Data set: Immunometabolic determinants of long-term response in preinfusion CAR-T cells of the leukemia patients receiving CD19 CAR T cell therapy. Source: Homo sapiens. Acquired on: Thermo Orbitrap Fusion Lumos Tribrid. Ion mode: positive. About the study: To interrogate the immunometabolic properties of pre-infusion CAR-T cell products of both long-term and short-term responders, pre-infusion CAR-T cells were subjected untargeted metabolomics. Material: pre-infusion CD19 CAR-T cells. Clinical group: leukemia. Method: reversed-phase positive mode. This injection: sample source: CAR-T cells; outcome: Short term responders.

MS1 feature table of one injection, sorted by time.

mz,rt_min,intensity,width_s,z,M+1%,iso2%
781.6204,12.00,2.3e5,7,-,-,-
282.1461,12.00,2.0e5,4,-,-,-
921.7274,12.00,1.9e5,4,-,-,-
848.6991,12.00,1.7e5,5,-,-,-
153.1135,12.01,8.8e5,5,-,-,-
165.1134,12.01,7.1e5,4,-,-,-
443.3845,12.01,6.1e5,4,-,-,-
114.1025,12.01,4.7e5,4,-,-,-
125.0821,12.01,4.4e5,5,-,-,-
339.2895,12.01,2.7e5,9,-,-,-
288.9219,12.04,6.1e5,2,-,-,-
220.9347,12.04,5.2e5,4,-,-,-
306.8947,12.04,3.4e5,3,-,-,-
111.5196,12.04,2.3e5,6,-,-,-
238.9074,12.04,1.9e5,3,-,-,-
267.9782,12.04,1.7e5,5,-,-,-
176.0931,12.05,1.2e6,2,-,-,-
178.1088,12.05,1.1e6,2,-,-,-
110.0199,12.05,9.8e5,2,-,-,-
110.0086,12.05,9.5e5,3,-,-,-
143.9590,12.05,9.4e5,4,-,-,-
202.1086,12.05,9.2e5,2,-,-,-
128.0192,12.05,8.9e5,3,-,-,-
163.0978,12.05,8.7e5,3,-,-,-
136.0868,12.05,7.6e5,2,-,-,-
190.1087,12.05,7.5e5,2,-,-,-
399.7697,12.05,7.2e5,4,2,51,-
149.0822,12.05,7.0e5,2,-,-,-
138.9952,12.05,6.9e5,2,-,-,-
150.1026,12.05,6.9e5,2,-,-,-
138.1025,12.05,6.7e5,2,-,-,-
177.1135,12.05,6.3e5,2,-,-,-
159.9691,12.05,6.1e5,2,-,-,-
206.1400,12.05,5.7e5,7,-,-,-
204.1244,12.05,5.6e5,2,-,-,-
178.2869,12.05,5.4e5,2,-,-,-
257.9394,12.05,5.3e5,2,-,-,-
137.0821,12.05,5.1e5,2,-,-,-
398.7618,12.05,4.6e5,3,2,35,-
241.1198,12.05,4.6e5,5,-,-,-
185.9835,12.05,4.4e5,4,-,-,-
300.8780,12.05,4.2e5,3,-,-,-
152.9471,12.05,3.6e5,3,-,-,-
145.9544,12.05,3.6e5,4,-,-,-
146.9804,12.05,3.5e5,25,-,-,-
504.8342,12.05,3.1e5,3,-,-,-
138.0274,12.05,3.0e5,3,-,-,-
844.5367,12.05,2.9e5,4,1,50,-
259.9361,12.05,2.5e5,2,-,-,-
368.8654,12.05,2.3e5,2,-,-,-
152.0474,12.05,2.1e5,18,-,-,-
354.9322,12.05,2.0e5,5,-,-,-
341.9044,12.05,1.8e5,2,-,-,-
169.0457,12.05,1.6e5,2,-,-,-
142.9836,12.05,1.5e5,5,-,-,-
239.9668,12.06,1.2e6,3,-,-,-
139.0178,12.06,1.2e6,5,-,-,-
275.9124,12.06,9.3e5,3,-,-,-
207.0175,12.06,6.8e5,3,-,-,-
112.9783,12.06,6.4e5,3,-,-,-
527.8497,12.06,5.9e5,3,1,32,-
282.9051,12.06,5.7e5,4,-,-,-
154.0050,12.06,5.2e5,4,-,-,-
142.9911,12.06,5.2e5,4,-,-,-
113.0166,12.06,4.9e5,4,-,-,-
156.9906,12.06,4.9e5,7,-,-,-
143.9809,12.06,4.8e5,4,-,-,-
291.8898,12.06,4.8e5,2,-,-,-
181.9884,12.06,4.7e5,3,-,-,-
161.9695,12.06,4.4e5,4,-,-,-
293.8852,12.06,4.4e5,2,-,-,-
165.9909,12.06,4.2e5,4,-,-,-
490.8174,12.06,4.1e5,4,-,-,-
116.9718,12.06,3.8e5,4,-,-,-
314.9437,12.06,3.6e5,3,-,-,-
214.9175,12.06,3.1e5,3,-,-,-
188.9787,12.06,3.1e5,4,-,-,-
100.0111,12.06,3.1e5,5,-,-,-
332.9163,12.06,3.0e5,2,-,-,-
291.9276,12.06,2.9e5,3,-,-,-
403.8749,12.06,2.8e5,2,-,-,-
140.9856,12.06,2.8e5,4,-,-,-
125.0379,12.06,2.8e5,2,-,-,-
102.5355,12.06,2.8e5,4,-,-,-
100.0138,12.06,2.7e5,4,-,-,-
129.9791,12.06,2.5e5,3,-,-,-
478.3294,12.06,2.2e5,3,-,-,-
209.0130,12.06,2.1e5,4,-,-,-
144.9568,12.06,2.0e5,3,-,-,-
232.9283,12.06,2.0e5,3,-,-,-
257.9772,12.06,1.8e5,2,-,-,-
167.9863,12.06,1.6e5,5,-,-,-
100.0243,12.06,1.6e5,3,-,-,-
115.9640,12.07,9.2e5,6,-,-,-
223.9885,12.07,8.7e5,9,-,-,-
140.9616,12.07,5.9e5,4,-,-,-
111.5218,12.07,5.7e5,3,-,-,-
235.9624,12.07,4.9e5,6,-,-,-
112.9667,12.07,4.6e5,5,-,-,-
117.9595,12.07,3.6e5,6,-,-,-
270.9197,12.07,3.0e5,3,-,-,-
101.5087,12.07,2.8e5,5,-,-,-
112.5195,12.07,1.7e5,5,-,-,-
138.9799,12.07,1.7e5,3,-,-,-
165.9828,12.08,6.2e5,16,-,-,-
251.9394,12.08,2.7e5,4,-,-,-
253.9350,12.08,1.6e5,6,-,-,-
147.0310,12.09,9.0e5,7,-,-,-
173.0301,12.09,5.1e5,8,-,-,-
233.9667,12.09,3.6e5,7,-,-,-
154.9669,12.09,1.9e5,24,-,-,-
190.9792,12.09,1.5e5,8,-,-,-
261.9617,12.09,1.4e5,4,-,-,-
126.9719,12.10,1.8e5,18,-,-,-
132.0035,12.11,7.2e5,6,-,-,-
195.9935,12.11,4.3e5,17,-,-,-
122.0192,12.11,1.6e5,11,-,-,-
145.0353,12.12,9.0e5,16,-,-,-
144.9822,12.12,8.3e5,23,-,-,-
150.0142,12.12,4.3e5,9,-,-,-
131.1178,12.13,5.9e5,17,-,-,-
130.0079,12.15,5.2e5,5,-,-,-
199.0295,12.15,1.5e5,22,-,-,-
124.0869,12.18,5.9e5,2,-,-,-
113.1072,12.22,3.5e5,3,-,-,-
130.0079,12.29,6.7e5,16,1,4,-
137.9874,12.29,3.8e5,11,-,-,-
113.1072,12.29,3.2e5,4,-,-,-
148.0186,12.32,2.6e5,27,-,-,-
176.0135,12.32,2.5e5,28,-,-,-
172.9563,12.32,1.7e5,21,-,-,-
118.0864,12.34,1.2e6,5,-,-,-
186.9564,12.38,5.1e5,25,-,-,-
140.0818,12.39,5.1e5,5,-,-,-
129.1022,12.39,2.5e5,9,-,-,-
113.0709,12.41,3.7e5,10,-,-,-
118.0862,12.43,1.0e6,11,-,-,-
159.1127,12.43,9.9e5,19,-,-,-
130.0079,12.44,5.7e5,3,-,-,-
127.0866,12.45,5.4e5,12,-,-,-
111.0916,12.46,3.1e5,5,-,-,-
126.1026,12.47,4.9e5,12,-,-,-
112.0869,12.47,1.5e5,11,-,-,-
163.0978,12.47,1.4e5,13,-,-,-
128.1182,12.48,1.7e5,12,-,-,-
127.0866,12.51,7.1e5,4,-,-,-
127.0865,12.55,9.0e5,6,-,-,-
117.0658,12.55,1.4e5,10,-,-,-
115.0865,12.58,5.3e5,16,-,-,-
131.0815,12.58,4.4e5,10,-,-,-
197.1034,12.59,1.1e6,8,1,8,-
127.0866,12.59,9.3e5,16,1,7,4
113.0709,12.59,7.5e5,11,-,-,-
179.0929,12.59,7.5e5,8,1,7,10
141.0658,12.59,4.5e5,17,-,-,-
125.0709,12.59,4.3e5,27,-,-,-
122.0713,12.59,3.6e5,13,-,-,-
116.0526,12.59,2.4e5,89,-,-,-
137.0821,12.59,1.9e5,10,-,-,-
138.0661,12.59,1.8e5,16,-,-,-
137.0709,12.59,1.7e5,20,-,-,-
157.1336,12.59,1.6e5,11,-,-,-
113.1073,12.60,5.9e5,19,-,-,-
760.5845,12.61,4.6e5,4,1,40,-
758.5691,12.61,1.6e5,4,-,-,-
169.9773,12.62,8.7e5,27,-,-,-
167.0128,12.62,4.1e5,18,-,-,-
120.0236,12.62,3.9e5,3,-,-,-
111.9844,12.62,2.2e5,23,-,-,-
223.9885,12.62,1.9e5,37,-,-,-
151.0353,12.62,1.7e5,64,-,-,-
161.0501,12.63,1.9e5,13,-,-,-
172.9563,12.63,1.7e5,51,-,-,-
137.9874,12.64,5.8e5,23,-,-,-
114.9714,12.65,2.1e5,4,-,-,-
143.0396,12.66,1.1e6,30,-,-,-
125.9862,12.66,8.4e5,4,-,-,-
199.9880,12.66,4.2e5,28,-,-,-
141.0658,12.66,3.6e5,4,-,-,-
162.9981,12.66,3.0e5,21,-,-,-
190.9932,12.66,2.0e5,20,-,-,-
303.8840,12.66,1.7e5,39,-,-,-
128.9507,12.67,8.2e5,5,-,-,-
144.9822,12.67,3.0e5,20,-,-,-
193.9892,12.67,2.6e5,54,-,-,-
154.9669,12.67,1.4e5,44,-,-,-
113.1073,12.68,5.3e5,8,-,-,-
247.9434,12.68,1.4e5,32,-,-,-
111.9683,12.71,1.9e5,65,-,-,-
176.9720,12.73,4.6e5,64,-,-,-
123.0404,12.76,1.7e5,23,-,-,-
171.9929,12.77,5.6e5,30,-,-,-
159.9648,12.77,1.6e5,72,-,-,-
125.0363,12.79,3.3e5,28,-,-,-
120.0236,12.81,5.6e5,11,-,-,-
148.9771,12.81,2.5e5,99,-,-,-
141.0658,12.83,4.0e5,8,-,-,-
124.0393,12.83,3.9e5,12,-,-,-
125.9862,12.84,7.8e5,13,-,-,-
137.0708,12.84,1.4e5,10,-,-,-
125.0363,12.85,4.2e5,5,-,-,-
156.9660,12.87,3.1e5,80,-,-,-
143.9969,12.87,2.5e5,66,-,-,-
115.9640,12.88,1.9e5,49,-,-,-
130.9664,12.91,7.7e5,39,-,-,-
120.0236,12.92,6.6e5,8,-,-,-
125.0363,12.92,4.4e5,4,-,-,-
115.0865,12.93,4.7e5,21,-,-,-
137.0708,12.95,1.4e5,4,-,-,-
131.9742,12.98,2.4e5,89,-,-,-
176.0135,12.99,2.4e5,79,-,-,-
120.0236,13.01,7.1e5,4,-,-,-
102.0130,13.01,3.9e5,64,-,-,-
125.9862,13.02,6.6e5,107,-,-,-
141.0658,13.02,5.3e5,11,-,-,-
125.0363,13.03,4.6e5,8,-,-,-
128.9507,13.04,1.0e6,20,-,-,-
120.0236,13.05,7.5e5,3,-,-,-
141.0658,13.05,5.3e5,3,-,-,-
114.0549,13.05,3.5e5,30,-,-,-
137.0708,13.05,1.6e5,9,-,-,-
198.0010,13.06,1.5e5,60,-,-,-
115.0865,13.07,4.5e5,7,-,-,-
146.9614,13.08,1.5e5,75,-,-,-
172.0184,13.12,3.8e5,118,-,-,-
124.0393,13.14,5.0e5,15,-,-,-
125.0363,13.17,4.7e5,5,-,-,-
127.0390,13.18,4.6e5,22,1,11,-
114.9714,13.18,4.1e5,134,-,-,-
130.0079,13.19,1.2e6,68,1,4,-
137.0651,13.19,3.5e5,72,-,-,-
172.9770,13.20,6.8e5,102,-,-,-
115.0865,13.20,4.7e5,8,1,8,-
125.0363,13.21,5.1e5,3,-,-,-
120.0236,13.22,7.8e5,10,-,-,-
137.1324,13.24,4.5e5,27,-,-,-
130.0498,13.24,4.1e5,24,-,-,-
125.0363,13.27,5.0e5,2,-,-,-
207.9853,13.27,2.7e5,95,-,-,-
236.9388,13.29,3.3e5,127,-,-,-
127.0390,13.31,5.5e5,6,-,-,-
113.1073,13.32,6.6e5,30,-,-,-
115.0865,13.32,4.4e5,5,-,-,-
137.0709,13.32,1.8e5,22,-,-,-
114.0549,13.33,4.1e5,17,-,-,-
120.0236,13.35,7.7e5,6,-,-,-
130.9664,13.35,6.7e5,16,-,-,-
137.1324,13.35,5.4e5,4,-,-,-
125.0363,13.36,6.3e5,11,-,-,-
462.1467,13.37,4.4e5,128,-,-,-
200.9721,13.38,5.4e5,138,-,-,-
127.0390,13.41,5.4e5,5,-,-,-
113.1072,13.42,6.7e5,3,-,-,-
115.0865,13.42,4.6e5,6,-,-,-
111.0552,13.42,3.4e5,69,-,-,-
130.0498,13.43,4.9e5,17,-,-,-
129.0658,13.43,4.4e5,50,-,-,-
178.2835,13.43,2.1e5,4,-,-,-
144.0236,13.43,1.7e5,115,-,-,-
124.0586,13.43,1.5e5,31,-,-,-
137.1324,13.44,5.7e5,6,-,-,-
139.0501,13.47,3.1e5,44,-,-,-
125.0363,13.48,5.4e5,2,-,-,-
131.0523,13.48,2.5e5,37,-,-,-
120.0236,13.50,6.9e5,6,-,-,-
137.1324,13.50,5.8e5,4,-,-,-
115.0865,13.50,5.0e5,5,-,-,-
186.9564,13.51,1.0e6,138,-,-,-
137.1324,13.55,5.9e5,3,-,-,-
113.1073,13.56,6.7e5,11,-,-,-
130.9664,13.56,5.7e5,10,-,-,-
150.0142,13.56,2.8e5,106,-,-,-
178.2844,13.57,2.0e5,10,-,-,-
120.0236,13.60,7.2e5,81,-,-,-
137.1324,13.60,6.1e5,4,-,-,-
148.0186,13.60,3.8e5,138,-,-,-
127.0390,13.61,6.1e5,12,1,8,-
115.0865,13.61,4.7e5,7,-,-,-
132.0035,13.61,3.9e5,109,-,-,-
199.9967,13.61,2.0e5,89,-,-,-
125.0363,13.62,6.2e5,13,1,8,-
139.0501,13.64,3.5e5,14,-,-,-
127.0390,13.65,7.0e5,10,-,-,-
113.0345,13.65,5.4e5,41,-,-,-
115.0865,13.65,5.2e5,2,-,-,-
124.0394,13.66,6.4e5,37,-,-,-
139.9821,13.70,1.2e6,86,-,-,-
102.0130,13.71,3.4e5,74,-,-,-
129.0658,13.72,4.7e5,8,-,-,-
137.1324,13.73,7.1e5,7,-,-,-
115.0865,13.73,5.1e5,5,-,-,-
141.0658,13.74,7.9e5,60,-,-,-
113.1073,13.74,7.1e5,8,-,-,-
128.9507,13.75,7.0e5,5,-,-,-
130.0079,13.76,1.0e6,2,-,-,-
125.0363,13.76,7.1e5,3,-,-,-
390.1124,13.76,1.6e5,106,-,-,-
224.0682,13.78,1.5e5,7,-,-,-
142.9620,13.78,1.4e5,71,-,-,-
113.1072,13.79,6.7e5,5,-,-,-
167.0896,13.79,2.1e5,156,-,-,-
130.0498,13.80,5.7e5,21,-,-,-
125.0363,13.81,6.3e5,4,-,-,-
114.0549,13.81,4.9e5,28,-,-,-
129.0658,13.83,5.2e5,14,-,-,-
127.0390,13.84,6.6e5,6,-,-,-
137.1324,13.85,7.1e5,7,-,-,-
178.2858,13.87,2.2e5,6,-,-,-
131.0523,13.89,2.7e5,31,-,-,-
140.0706,13.90,1.5e5,40,-,-,-
127.0389,13.91,6.9e5,2,-,-,-
114.0549,13.91,5.3e5,11,-,-,-
137.0709,13.91,2.0e5,27,-,-,-
130.0498,13.92,5.5e5,4,-,-,-
124.0393,13.93,6.6e5,17,-,-,-
115.0865,13.93,5.0e5,9,-,-,-
130.9664,13.96,5.1e5,64,-,-,-
137.1324,13.97,7.8e5,11,-,-,-
135.9453,13.97,4.3e5,25,-,-,-
113.1073,14.01,7.1e5,10,-,-,-
128.0193,14.01,2.9e5,44,-,-,-
137.0709,14.01,2.1e5,39,-,-,-
167.9770,14.01,1.9e5,117,-,-,-
127.0389,14.03,7.2e5,5,-,-,-
122.0193,14.04,3.6e5,104,-,-,-
130.0498,14.05,5.7e5,8,-,-,-
115.0865,14.05,5.1e5,9,-,-,-
135.9453,14.05,4.6e5,4,-,-,-
124.0586,14.05,1.7e5,27,-,-,-
128.9507,14.06,5.9e5,6,-,-,-
130.0079,14.07,1.1e6,10,-,-,-
113.1072,14.07,7.2e5,5,-,-,-
152.0473,14.07,1.6e5,15,-,-,-
129.0658,14.10,5.3e5,35,-,-,-
128.0706,14.10,2.3e5,92,-,-,-
130.0498,14.11,5.7e5,5,-,-,-
178.2832,14.11,2.3e5,4,-,-,-
107.9504,14.11,1.9e5,70,-,-,-
141.0658,14.12,7.8e5,4,1,8,-
137.1324,14.12,7.7e5,8,-,-,-
114.0549,14.12,4.7e5,3,-,-,-
139.0501,14.12,3.9e5,29,-,-,-
135.9453,14.13,5.2e5,8,-,-,-
139.9632,14.13,2.6e5,112,-,-,-
124.0393,14.16,7.0e5,11,-,-,-
114.0549,14.16,5.2e5,4,-,-,-
155.9743,14.16,2.0e5,84,-,-,-
141.0658,14.18,7.3e5,5,-,-,-
131.0523,14.18,2.7e5,22,-,-,-
128.9507,14.19,5.5e5,10,-,-,-
224.0683,14.19,1.5e5,11,-,-,-
140.0705,14.20,1.4e5,5,-,-,-
130.0079,14.22,8.5e5,8,-,-,-
137.1324,14.22,8.0e5,4,-,-,-
178.2858,14.22,2.1e5,4,-,-,-
126.0550,14.24,7.0e5,110,-,-,-
127.0389,14.26,7.4e5,4,-,-,-
113.1072,14.27,6.3e5,4,-,-,-
130.0498,14.28,6.3e5,11,-,-,-
137.1324,14.29,7.4e5,5,-,-,-
135.9453,14.29,5.8e5,6,-,-,-
124.0393,14.30,6.9e5,5,-,-,-
162.0761,14.31,1.5e5,5,-,-,-
140.0705,14.32,1.4e5,8,-,-,-
139.9821,14.34,1.1e6,14,-,-,-
130.0079,14.34,8.8e5,5,-,-,-
137.1324,14.34,7.7e5,3,-,-,-
113.1072,14.34,7.4e5,3,-,-,-
125.0363,14.34,6.6e5,3,-,-,-
213.9227,14.34,1.5e5,53,-,-,-
178.2840,14.35,2.6e5,3,-,-,-
114.0549,14.36,5.0e5,9,-,-,-
224.0684,14.36,1.6e5,13,-,-,-
141.0658,14.37,7.4e5,9,-,-,-
135.9453,14.37,5.8e5,11,-,-,-
106.9919,14.38,2.2e5,75,-,-,-
116.9661,14.40,4.6e5,70,-,-,-
177.9561,14.40,1.8e5,74,-,-,-
140.0705,14.41,1.8e5,7,-,-,-
114.0549,14.42,4.6e5,3,-,-,-
178.2859,14.42,2.6e5,5,-,-,-
130.0079,14.43,9.0e5,13,-,-,-
113.1073,14.43,6.9e5,6,-,-,-
115.0865,14.43,4.9e5,15,-,-,-
124.0393,14.44,7.0e5,15,-,-,-
131.0523,14.45,2.5e5,15,-,-,-
137.1324,14.46,8.5e5,8,-,-,-
127.0390,14.46,7.6e5,11,-,-,-
130.0498,14.46,6.0e5,9,-,-,-
159.9691,14.47,8.2e5,113,-,-,-
136.9531,14.47,2.1e5,45,-,-,-
495.8334,14.47,1.5e5,10,-,-,-
113.1073,14.48,6.9e5,6,-,-,-
118.9426,14.48,4.8e5,56,-,-,-
131.9297,14.48,1.4e5,34,-,-,-
125.0363,14.50,6.9e5,4,-,-,-
102.9703,14.50,1.4e5,54,-,-,-
125.0363,14.53,7.4e5,2,-,-,-
135.9453,14.54,5.8e5,4,-,-,-
111.0552,14.55,4.1e5,87,-,-,-
